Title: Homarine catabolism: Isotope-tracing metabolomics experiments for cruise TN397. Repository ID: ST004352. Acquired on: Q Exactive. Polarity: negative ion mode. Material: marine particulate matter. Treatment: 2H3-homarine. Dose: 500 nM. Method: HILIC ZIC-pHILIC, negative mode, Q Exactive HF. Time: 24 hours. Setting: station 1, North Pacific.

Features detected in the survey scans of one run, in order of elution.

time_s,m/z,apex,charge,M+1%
294,73.0158,2.0e5,-,-
295,134.0462,4.6e5,-,-
295,93.0335,3.4e5,-,-
296,109.9409,7.8e4,-,-
296,116.9334,6.6e4,-,-
296,154.9467,6.3e4,-,-
297,166.0617,8.6e4,-,-
297,218.1046,7.2e4,-,-
298,147.0304,9.9e4,-,-
298,237.0892,7.5e4,-,-
298,189.0890,6.6e4,-,-
298,228.0696,6.4e4,-,-
298,249.0982,6.0e4,-,-
299,126.0664,6.5e4,-,-
300,164.0711,1.8e5,-,-
300,214.0797,9.0e4,-,-
300,239.1400,5.8e4,-,-
300,159.0305,5.5e4,-,-
301,139.0616,6.8e4,-,-
301,243.1000,6.5e4,-,-
301,77.9685,6.4e4,-,-
301,172.1213,6.2e4,-,-
301,119.0479,5.7e4,-,-
301,238.1277,5.3e4,-,-
301,172.0704,5.2e4,-,-
301,132.0387,5.1e4,-,-
301,185.0460,5.0e4,-,-
302,87.0440,5.4e5,-,-
302,157.0114,6.8e4,-,-
302,115.0139,6.1e4,-,-
303,211.0735,7.4e4,-,-
303,178.0617,6.4e4,-,-
303,125.0540,6.2e4,-,-
303,311.1691,4.9e4,-,-
304,92.0130,5.0e4,-,-
305,96.9687,4.1e5,-,-
305,108.0444,7.6e4,-,-
305,227.1049,6.0e4,-,-
305,199.0618,5.0e4,-,-
306,283.2646,5.6e5,-,-
306,266.0897,5.5e4,-,-
307,124.0506,5.8e5,-,-
307,61.0006,5.5e5,-,-
307,173.0462,1.4e5,-,-
307,117.0197,1.2e5,-,-
307,203.0934,9.3e4,-,-
307,176.0936,6.0e4,-,-
308,122.0350,5.7e5,-,-
308,96.0556,5.1e5,-,-
308,79.0290,1.2e5,-,-
308,84.0444,1.1e5,-,-
308,116.0343,7.7e4,-,-
308,137.0541,6.6e4,-,-
308,66.0166,5.9e4,-,-
308,141.0660,5.6e4,-,-
309,80.0243,1.1e5,-,-
309,93.0447,1.0e5,-,-
309,208.1101,1.0e5,-,-
309,131.0435,7.6e4,-,-
309,192.0888,5.1e4,-,-
309,164.0571,4.9e4,-,-
309,139.9372,6.0e4,-,-
310,149.0541,6.6e4,-,-
310,178.0729,5.5e4,-,-
311,162.0666,3.2e5,-,-
311,161.0826,2.5e5,-,-
311,213.0892,1.7e5,-,-
311,135.0303,1.5e5,-,-
311,176.0823,1.4e5,-,-
311,119.0354,1.2e5,-,-
311,146.0464,1.1e5,-,-
311,155.0356,1.1e5,-,-
311,79.9562,9.8e4,-,-
311,158.0353,9.0e4,-,-
311,150.0301,7.6e4,-,-
311,176.0574,7.5e4,-,-
311,229.0844,6.2e4,-,-
311,85.0032,6.2e4,-,-
311,137.0711,5.9e4,-,-
311,106.0972,5.7e4,-,-
311,182.0468,5.0e4,-,-
313,135.0191,5.1e4,-,-
314,249.1778,7.8e4,-,-
314,135.0497,5.6e4,-,-
314,154.9467,5.4e4,-,-
314,180.0774,5.1e4,-,-
315,61.0362,1.4e5,-,-
315,74.9896,7.4e4,-,-
315,248.7662,7.4e4,-,-
316,61.0173,5.2e5,-,-
316,61.0271,1.2e5,-,-
316,143.0354,1.1e5,-,-
317,61.0019,2.1e5,-,-
317,171.1384,6.7e4,-,-
319,170.0466,6.4e4,-,-
319,78.9178,5.7e4,-,-
320,93.0002,5.5e5,-,-
320,137.9397,3.4e5,-,-
320,100.0030,7.8e4,-,-
320,311.1689,7.2e4,-,-
